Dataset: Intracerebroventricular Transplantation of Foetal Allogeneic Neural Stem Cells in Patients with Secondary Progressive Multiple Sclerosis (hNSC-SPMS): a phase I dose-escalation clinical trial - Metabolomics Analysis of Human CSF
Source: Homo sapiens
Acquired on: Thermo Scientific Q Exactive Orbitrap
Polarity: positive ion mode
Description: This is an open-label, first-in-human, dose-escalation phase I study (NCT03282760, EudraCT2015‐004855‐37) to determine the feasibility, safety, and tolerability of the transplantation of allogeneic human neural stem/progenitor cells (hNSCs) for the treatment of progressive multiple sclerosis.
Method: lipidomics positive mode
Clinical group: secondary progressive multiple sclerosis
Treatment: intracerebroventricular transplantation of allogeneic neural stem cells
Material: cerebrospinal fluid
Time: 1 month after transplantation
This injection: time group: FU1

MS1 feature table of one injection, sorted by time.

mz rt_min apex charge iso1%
601.4391 1.41 5.8e4 2 69
892.6555 1.41 5.5e4 - -
952.6548 1.41 4.5e4 - -
791.5560 1.41 3.8e4 2 99
865.1016 1.41 3.7e4 - -
646.4473 1.41 3.2e4 - -
228.1593 1.41 3.1e4 - -
528.3925 1.43 5.6e4 - -
746.5612 1.43 4.7e4 - -
769.5453 1.43 4.3e4 - -
719.4939 1.43 3.6e4 - -
186.0857 1.43 3.1e4 - -
198.9889 1.43 2.8e4 - -
561.1101 1.45 1.9e5 1 37
577.0840 1.45 9.4e4 - -
251.1638 1.45 6.4e4 - -
377.2149 1.45 5.4e4 - -
848.6289 1.45 4.4e4 - -
596.2017 1.45 3.8e4 - -
210.1202 1.45 3.1e4 - -
521.1179 1.47 1.7e5 - -
447.0989 1.47 1.3e5 1 35
597.1804 1.47 1.2e5 - -
487.0928 1.47 1.2e5 1 41
218.0699 1.47 5.6e4 - -
579.4263 1.47 5.1e4 - -
263.1337 1.47 4.2e4 - -
670.2181 1.47 3.9e4 - -
335.1251 1.47 3.9e4 - -
200.0229 1.47 3.3e4 - -
346.1257 1.47 3.3e4 - -
285.2421 1.49 2.3e5 - -
385.2431 1.49 1.8e5 - -
618.1005 1.49 1.8e5 - -
652.4744 1.49 5.8e4 - -
279.1590 1.49 4.7e4 - -
155.1542 1.49 4.6e4 - -
195.1227 1.49 4.3e4 - -
264.1720 1.49 3.9e4 - -
203.0875 1.49 3.7e4 - -
